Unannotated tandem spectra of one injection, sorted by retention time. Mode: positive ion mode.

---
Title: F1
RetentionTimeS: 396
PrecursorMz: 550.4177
productMz: [550.410,197.130,145.099,489.468,227.151,186.135,458.348,548.406,391.303,459.361,433.338,279.997,133.101,301.230,490.506,506.144,136.118,171.111,181.094,207.114,266.201,547.471,190.898,275.196,537.486,297.341,161.130,223.160,212.817,367.033,457.172,140.069,187.149,453.328,195.104,144.072]
ab: [100,77,61,58,56,55,53,51,44,43,42,38,37,37,37,37,36,36,35,35,35,35,34,34,34,33,32,32,31,31,31,30,30,30,29,28]

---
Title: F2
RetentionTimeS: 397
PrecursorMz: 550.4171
productMz: [550.418,173.132,458.353,145.101,209.133,161.126,157.096,125.094,259.202,171.114,175.147,298.338,167.084,237.158,547.469,185.131,427.314,459.379,251.181,275.183,135.120,445.344,109.103,118.075,159.105,169.106,199.154,93.072,385.137,288.186,548.236,133.093,225.165,137.154,429.292,105.067]
ab: [100,73,70,47,41,37,29,28,27,27,27,26,25,25,24,24,24,23,22,22,21,21,19,18,18,18,18,18,18,17,17,16,16,15,15,15]

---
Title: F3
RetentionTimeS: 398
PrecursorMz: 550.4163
productMz: [550.416,458.351,157.101,459.358,173.132,119.086,297.224,265.189,187.143,429.315,145.102,166.074,171.122,267.211,147.113,457.352,531.399,183.116,195.118,221.136,276.198,385.290,175.151,298.342,317.225,548.405,225.172,465.832,239.180,331.241,148.127,460.362,322.239,397.292,207.048,210.135]
ab: [100,74,47,35,26,25,25,24,21,21,21,20,20,20,19,18,18,17,17,16,16,16,16,16,15,15,15,15,14,14,14,14,14,14,13,13]

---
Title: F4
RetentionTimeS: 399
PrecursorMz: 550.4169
productMz: [550.411,133.100,458.355,157.103,119.083,197.133,145.093,147.116,131.086,183.114,267.225,171.118,199.146,159.121,460.367,158.115,161.134,332.242,431.356,187.146,223.146,277.198,139.078,201.164,298.343,547.475,378.394,169.095,208.911,135.121,548.419,181.103,210.139,331.243,144.092,209.130]
ab: [100,87,74,64,63,44,41,41,41,41,41,40,40,38,33,33,33,33,33,31,31,31,30,30,29,28,27,27,27,26,26,25,25,25,25,24]

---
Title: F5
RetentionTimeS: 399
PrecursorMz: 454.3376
productMz: [187.036,188.038,454.336,150.986,205.045,187.000,185.890,169.046,173.131,176.062,354.982,410.949,180.879,107.960,411.950,371.868]
ab: [100,19,17,5,4,3,3,3,2,2,2,2,2,2,2,2]

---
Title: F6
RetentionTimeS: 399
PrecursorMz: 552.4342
productMz: [550.628,550.417,159.117,209.136,133.098,183.116,458.355,460.368,107.083,121.100,199.145,145.099,185.135,197.129,226.166,489.462,254.102,269.237,95.085,261.170,83.086,146.112,177.165,198.112,264.179,279.200,106.076,117.069,211.136,257.137,336.285,158.018,191.142,430.960,157.100,463.711]
ab: [100,14,10,10,9,9,8,8,7,7,7,6,6,6,6,5,4,4,4,4,4,4,4,4,4,4,4,4,4,4,4,4,4,4,4,4]

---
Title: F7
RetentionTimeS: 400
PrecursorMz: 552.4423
productMz: [550.625,550.405,133.101,119.086,275.181,124.012,211.054,187.149,314.978,137.132,185.132,263.154,80.949,131.089,251.179,291.139,485.232,486.840,252.182,265.196,183.113,255.211,278.263,317.228,298.345,343.204,515.481,249.164,535.497,213.162,265.100,362.254,497.392,277.201,317.806,511.369]
ab: [100,16,14,8,7,7,5,5,5,4,4,4,4,4,4,4,4,4,4,4,4,4,4,4,4,4,4,4,4,4,4,4,4,3,3,3]

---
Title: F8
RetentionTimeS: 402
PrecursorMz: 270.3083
productMz: [83.087,179.087,182.947,254.244]
ab: [100,56,40,31]

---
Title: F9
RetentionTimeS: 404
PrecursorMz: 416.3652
productMz: [416.365,151.075,80.946,190.899,191.109,82.945,154.054,150.070,413.658,123.076,205.118,192.105,193.944,330.935,162.050,167.039,345.997,229.152,401.338,411.936,123.040,188.959,385.027,391.207,247.153,133.979,175.031,131.936,393.826,107.963,342.096,357.150,184.909,387.327,256.828,304.067]
ab: [100,24,21,18,15,12,9,7,7,6,6,6,6,6,6,6,6,5,5,5,5,5,5,5,4,4,4,4,4,3,3,3,3,3,3,3]

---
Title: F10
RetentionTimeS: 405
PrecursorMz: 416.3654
productMz: [416.365,151.073,80.947,191.109,150.063,137.091,177.099,180.875,165.119,126.133,143.106,414.212,152.083,138.907,339.277,373.319,163.076,262.885,289.218,267.900,82.943,135.077,185.885,219.139,372.685,248.963,234.161,209.079,340.779,153.086]
ab: [100,17,10,5,5,3,2,2,2,2,2,2,2,2,2,2,2,2,2,2,2,2,2,2,2,2,1,1,1,1]

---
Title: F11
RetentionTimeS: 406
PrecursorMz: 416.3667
productMz: [416.364,151.074,80.948,191.110,152.079,150.067,315.146,92.886,391.180,205.124,413.072,96.918,181.873,218.109,176.059,208.953,177.086,287.200,414.204,117.958,414.337,173.089,179.095,190.896,350.958]
ab: [100,39,17,11,9,8,7,5,5,5,5,4,4,4,4,4,4,4,4,4,4,3,3,3,3]

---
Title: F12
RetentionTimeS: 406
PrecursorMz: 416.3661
productMz: [416.368,151.075,80.949,150.067,164.080,190.901,152.086,246.036,187.985,271.115,274.097,206.129,315.194,205.117,173.095,111.116,146.107,390.212,396.423,184.889,188.088,414.290,352.072]
ab: [100,25,14,13,10,7,7,5,5,5,5,5,5,5,4,4,4,4,4,3,3,2,2]

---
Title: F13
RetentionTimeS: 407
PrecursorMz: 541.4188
productMz: [541.419,503.477,224.073,282.278,123.115,140.905,206.894,219.059,475.966,539.423,446.719,481.105,311.291,337.983,80.948,241.989,538.331,393.010,283.276,291.874,303.821,306.901,334.152,222.019,299.276,422.693,82.944,244.975,220.959,427.946,493.009,371.820,377.157,467.236,521.132,310.304]
ab: [100,19,17,12,12,12,12,11,11,11,11,11,9,9,9,9,9,9,8,8,8,7,7,7,7,7,7,7,6,6,6,5,5,5,5,5]

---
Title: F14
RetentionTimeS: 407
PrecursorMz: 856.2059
productMz: [856.207,357.068,446.115,519.431,371.101,189.017,835.754,522.142,448.868,623.351,184.077,372.089,434.769,239.091,355.070,563.395,756.955,854.426,185.100,285.004,281.032,356.068,579.116,300.079,415.271,448.107,508.835,807.040,298.027,147.067,158.962,369.133,525.725,380.199,456.984,773.551]
ab: [100,42,31,18,16,15,15,14,14,14,13,13,13,12,12,12,12,12,12,12,11,11,11,10,10,10,10,10,10,9,9,9,9,9,9,9]

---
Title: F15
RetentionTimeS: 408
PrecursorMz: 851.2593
productMz: [355.069,371.097,445.124,356.069,372.104,359.024,223.065,429.084,300.057,281.049,358.080,446.122,267.018,447.120,503.100,285.003,317.825,341.011,357.067,372.164,168.934,297.086,299.044,573.495,829.202,632.888,342.013,593.817,282.069,713.504,430.090,431.101,385.256,162.015,317.247,711.447]
ab: [100,95,41,38,33,29,25,22,20,19,17,17,17,16,16,15,15,14,14,14,13,13,13,13,13,12,12,12,11,11,11,11,11,10,10,10]

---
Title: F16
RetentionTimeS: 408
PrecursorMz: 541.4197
productMz: [541.417,256.263,283.277,291.881,538.988,172.978,282.287,265.113,373.227,538.801,114.057,200.856,383.203,273.170,503.494,255.971,367.796,457.440,485.330,450.861,123.113,489.183,198.961,523.423,233.048,497.269,107.966,191.895,333.110,500.443,207.127,212.229,242.848,259.225,499.283,498.279]
ab: [100,28,13,12,12,11,11,10,10,9,9,8,8,8,8,7,7,7,7,7,6,6,6,6,6,6,6,6,6,6,5,5,5,5,5,5]

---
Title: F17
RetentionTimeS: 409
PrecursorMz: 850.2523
productMz: [355.066,371.099,299.061,356.068,281.050,359.031,372.103,357.073,373.096,341.010,429.090,343.015,239.089,445.117,266.997,564.402,374.075,147.065,224.062,351.900,282.062,400.995,430.084,358.078,816.210,273.144,447.124,827.963,370.697,503.107,622.346,679.323,685.429,135.003,269.990,287.015]
ab: [100,84,81,66,65,63,51,41,25,24,24,24,23,22,20,19,19,17,17,17,17,17,17,16,14,14,14,14,13,13,13,13,13,13,13,13]

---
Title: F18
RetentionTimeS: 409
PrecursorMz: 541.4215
productMz: [541.421,242.842,283.280,256.269,82.945,538.401,84.088,243.852,225.059,416.268,282.276,497.305,238.900,449.753,414.752,373.819,216.927,284.812,370.793,354.996,283.245]
ab: [100,16,15,14,11,11,10,10,9,9,9,9,9,9,8,8,7,7,7,6,6]

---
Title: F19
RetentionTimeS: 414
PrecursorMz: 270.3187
productMz: [270.318,158.187,211.028]
ab: [100,10,9]

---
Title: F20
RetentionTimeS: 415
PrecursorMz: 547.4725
productMz: [545.372,511.406,521.870,115.962,545.451,208.910,399.762,513.021,231.970,291.114,136.910,107.943,119.084,336.996,334.905,233.909,490.437,242.850,345.978,281.106,158.964,216.922,377.020,290.281,354.271,243.933,417.783,477.122,343.849,509.274,380.735]
ab: [100,92,73,61,61,53,53,53,52,52,50,48,48,48,47,45,45,42,41,39,36,36,36,33,31,30,30,30,28,28,27]

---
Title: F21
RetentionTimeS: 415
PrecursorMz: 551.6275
productMz: [551.631,298.343,349.153,549.244,158.968,212.978,511.277,283.845,549.486,381.328,533.829,532.509,548.477,321.271,117.967,218.922,301.170,90.977,201.165,471.214,95.086,274.981,321.120,381.130,382.103,511.969,549.390,323.140,437.245,349.791,507.235,296.325,216.921,243.842,350.954,372.963]
ab: [100,20,11,11,11,10,10,10,9,9,9,9,9,8,8,8,8,8,8,8,7,7,7,7,7,7,7,7,7,7,7,7,6,6,6,6]

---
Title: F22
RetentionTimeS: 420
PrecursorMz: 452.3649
productMz: [187.035,452.361,161.139,268.304,238.155,187.011,122.988,219.042,148.938,279.121,339.171,426.193,189.042,412.962,419.312,90.974,336.795,141.127,449.374,450.291,426.813]
ab: [100,72,20,18,17,15,14,13,13,12,12,11,11,11,10,10,10,9,9,9,8]

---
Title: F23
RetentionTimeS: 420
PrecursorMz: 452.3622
productMz: [187.037,452.359,407.228,250.113,450.186,188.036,81.030,90.974,186.064,276.026,433.291,450.310,449.360,193.074,245.996,269.131,219.880,320.959,226.950,231.883]
ab: [100,44,12,12,11,10,9,9,9,8,8,7,7,6,6,6,5,5,4,4]

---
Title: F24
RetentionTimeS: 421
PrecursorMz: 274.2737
productMz: [274.277,145.106,88.075,211.963,117.938,256.253,219.212,255.255]
ab: [100,8,8,7,7,5,4,3]

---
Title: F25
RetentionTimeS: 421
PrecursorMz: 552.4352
productMz: [550.625,142.937,460.370,552.439,461.374,299.349,531.505,298.343,119.084,80.944,160.948,277.195,364.258,503.383,107.086,384.916,471.366,531.301,145.095,161.886,172.965,182.108,466.986,231.970,324.141,405.309,505.460,133.100,236.001,105.065,123.117,148.120,320.893,135.114,274.103,324.243]
ab: [100,15,11,11,8,8,8,7,7,7,6,6,6,6,6,6,6,6,5,5,5,5,5,5,5,5,5,5,5,5,5,5,5,5,5,4]

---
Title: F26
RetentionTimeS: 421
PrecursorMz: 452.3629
productMz: [187.037,452.361,433.393,221.117,349.243,392.267,367.228,450.712,80.948,184.128,298.047,300.186,293.250,354.290,303.156,342.058,436.417,449.323,450.316,240.938,323.018,294.961,450.036,367.990]
ab: [100,77,8,8,7,6,6,6,6,6,6,6,6,5,5,5,5,5,5,5,5,4,4,3]

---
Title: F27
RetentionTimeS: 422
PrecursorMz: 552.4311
productMz: [550.631,142.937,552.438,175.147,493.124,460.254,495.887,417.323,123.040,511.295,266.990,365.214,158.110,185.134,316.193,355.282,385.304,550.425,111.042,549.319,383.197,465.306,103.041,205.157,248.160,342.853,489.965,453.293,404.308,461.557,547.055,290.288,518.480,321.240,512.272,530.740]
ab: [100,23,10,10,7,6,6,6,6,5,5,5,5,5,5,5,5,5,5,5,4,4,4,4,4,4,4,4,3,3,3,3,3,3,3,3]

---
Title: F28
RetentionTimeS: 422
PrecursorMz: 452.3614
productMz: [452.363,187.040,216.927,75.044,205.045,338.216,350.988,450.283,293.143,393.229,125.021,286.755,450.219,415.801,105.078,285.042,426.796,157.969,286.913,209.081,322.132,381.800,429.939,436.405,96.919,255.114,166.121,235.130,407.239,282.992,412.264,450.334]
ab: [100,94,17,16,14,13,12,12,11,11,11,11,11,10,10,9,9,8,8,8,8,8,8,8,7,7,7,6,6,6,6,6]

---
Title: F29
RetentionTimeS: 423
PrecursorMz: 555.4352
productMz: [555.436,553.443,142.936,551.638,552.624,461.390,489.295,212.150,552.434,512.296,145.103,362.295,248.008,499.486,511.276,137.056,177.161,323.270,165.159,223.102,418.418,531.292,251.179,316.136,489.223,160.945,403.263,403.298,279.212,285.209,81.071,254.974,461.987,525.253,240.186,422.787]
ab: [100,34,25,22,21,12,11,11,11,10,10,10,9,9,9,9,9,9,9,9,9,9,8,8,8,8,8,8,8,8,7,7,7,7,7,7]

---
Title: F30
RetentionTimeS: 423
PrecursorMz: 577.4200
productMz: [577.416,164.920,83.023,539.448,515.333,330.844,575.336,218.920,250.852,162.909,210.922,384.064,398.865,575.421,285.011,242.984,515.988,535.380,575.497,507.251,256.822,346.992,547.520,251.093,575.531,445.295,574.477,486.984,274.875,430.887,452.356,557.438,117.957,140.069]
ab: [100,27,15,15,15,14,14,12,11,11,11,11,11,11,11,10,10,10,10,9,9,9,9,9,8,8,8,7,7,7,6,6,6,5]

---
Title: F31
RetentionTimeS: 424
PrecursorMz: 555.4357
productMz: [555.437,552.440,552.638,460.365,142.939,553.293,553.434,375.261,511.281,209.131,553.545,178.164,385.093,467.366,473.358,159.120,248.144,298.983,144.927,169.098,207.117,421.243,199.150,551.176,235.143,228.163,282.228,288.954,349.258,384.763,225.165,404.283,172.122,250.113,439.189,534.498]
ab: [100,18,13,12,12,11,10,9,9,7,6,6,6,6,6,6,6,6,5,5,5,5,5,5,5,5,5,5,5,5,5,5,5,5,5,5]

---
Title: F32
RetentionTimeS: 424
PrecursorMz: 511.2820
productMz: [142.938,381.335,216.923,383.007,287.170,85.997,309.325,468.372,254.220,310.308,509.225,178.993,211.171,281.291,282.273,275.130,509.492,299.304,273.142,430.979,444.903,509.255,511.279,442.879,301.076,509.418,167.920,338.948,508.521,454.357,383.316,245.225,362.763,107.964,385.048,178.061]
ab: [100,13,12,12,11,11,11,10,10,10,10,9,9,9,9,9,9,8,8,8,8,8,8,8,8,7,7,7,7,7,6,6,6,6,6,6]

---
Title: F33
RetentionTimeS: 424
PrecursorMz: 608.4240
productMz: [608.420,577.415,573.516,606.689,164.921,217.079,437.280,242.860,187.023,387.206,219.900,452.287,585.398,286.910,510.998,523.356,557.545,176.985,363.284,476.160,592.591,197.073,301.899,605.431,605.467,356.151,435.344,565.100,200.908,381.280,400.985,80.948,327.308,490.937,409.281,160.998]
ab: [100,15,12,10,10,8,8,8,8,8,8,8,7,7,7,7,7,7,7,7,7,7,7,7,7,6,6,6,6,6,6,5,5,5,5,5]

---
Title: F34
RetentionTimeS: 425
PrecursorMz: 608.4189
productMz: [608.422,164.917,605.431,577.412,324.293,201.107,250.920,354.983,605.476,200.895,98.099,156.980,543.230,547.083,564.998,587.386,290.981,118.974,236.954,348.256,567.011,262.226,442.717,175.953,481.341,132.984,268.959,437.190,258.817,369.350,606.674,80.948,369.796,475.497,547.314,605.306]
ab: [100,10,9,8,8,6,6,6,6,6,6,6,6,6,6,6,5,5,5,5,5,5,5,5,5,5,5,5,4,4,4,4,4,4,4,4]

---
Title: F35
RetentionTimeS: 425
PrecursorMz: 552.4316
productMz: [550.633,552.432,142.937,177.164,267.209,159.115,460.373,197.131,182.108,219.175,119.086,511.278,219.006,187.153,164.151,413.301,207.114,349.242,133.103,259.201,325.229,512.282,177.122,231.179,376.271,530.297,206.891,403.189,239.017,298.350,225.163,261.859,271.203,123.116,296.253,343.240]
ab: [100,25,18,8,8,8,8,7,7,6,6,6,6,5,5,5,5,5,4,4,4,4,4,4,4,4,4,4,4,4,3,3,3,3,3,3]

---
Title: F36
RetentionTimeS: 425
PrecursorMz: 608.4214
productMz: [608.420,577.407,606.441,605.479,148.935,329.176,606.483,477.333,89.991,200.902,206.887,527.343,80.947,525.394,565.013,371.159,382.373,568.402,274.881,473.193,347.973,550.309,422.229,573.364,142.943,313.120,529.384,469.376,595.474,211.092,369.344,186.998,237.110,283.279,552.412,570.454]
ab: [100,8,6,5,5,4,4,4,3,3,3,3,3,3,3,3,3,3,3,3,3,3,2,2,2,2,2,2,2,2,2,2,2,2,2,2]

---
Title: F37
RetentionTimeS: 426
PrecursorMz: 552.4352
productMz: [550.630,142.937,552.437,460.366,461.378,511.289,144.934,119.083,123.118,209.133,213.054,549.408,221.132,145.100,160.117,364.204,407.154,187.151,319.159,80.947,298.970,250.186,354.283,331.246,96.921,184.121,347.253,386.179,147.031,207.178,279.195,361.969,403.308,131.087,273.047,389.277]
ab: [100,24,16,11,10,8,8,7,7,7,6,5,5,5,5,4,4,4,4,4,4,4,4,4,4,4,4,4,4,4,4,4,4,4,4,4]

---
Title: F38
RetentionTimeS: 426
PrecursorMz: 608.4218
productMz: [608.424,153.164,606.362,174.017,577.403,164.943,272.969,164.918,298.251,412.953,216.041,605.007,304.978,354.819,357.922,391.739,543.376,200.894,271.941,315.766,346.995,436.990,440.991,605.470,142.940,86.000,605.361,182.930,216.893,275.070,489.325,180.867,382.128,218.918,403.073,569.391]
ab: [100,10,9,9,8,8,7,7,7,7,7,7,6,6,6,6,6,6,6,6,6,6,6,6,6,6,6,5,5,5,5,5,5,5,5,5]

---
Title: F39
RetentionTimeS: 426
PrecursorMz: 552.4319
productMz: [550.628,142.939,460.370,552.430,217.036,298.353,461.380,511.283,80.947,119.084,203.150,179.085,385.854,414.321,511.005,135.120,177.165,241.165,279.208,482.470,541.369,109.099,145.105,299.360,366.230,376.868,144.944,360.197,160.118,191.145,265.192,171.117,239.177,253.241,382.283,277.190]
ab: [100,19,11,10,10,9,8,8,8,7,6,5,5,5,5,5,5,5,5,5,5,5,5,5,5,5,4,4,4,4,4,4,4,4,4,4]

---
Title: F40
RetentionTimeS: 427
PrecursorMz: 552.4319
productMz: [550.631,142.939,460.365,552.434,461.374,511.283,80.947,550.527,260.163,239.179,241.197,178.169,323.105,512.283,263.092,269.193,313.907,381.305,82.946,216.926,284.816,353.212,366.780,142.906,188.154,233.111,255.174,137.129,144.939,394.326,414.346,530.281,160.950,83.086,179.171,254.979]
ab: [100,28,13,10,8,7,6,5,4,4,4,4,4,4,4,4,3,3,3,3,3,3,3,3,3,3,3,3,3,3,3,3,3,3,3,3]

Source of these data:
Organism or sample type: Homo sapiens
Acquired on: maXis
Study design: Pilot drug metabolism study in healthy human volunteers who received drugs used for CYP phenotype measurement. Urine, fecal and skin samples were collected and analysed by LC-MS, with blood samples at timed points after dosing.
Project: DrugMetabolism
Accession: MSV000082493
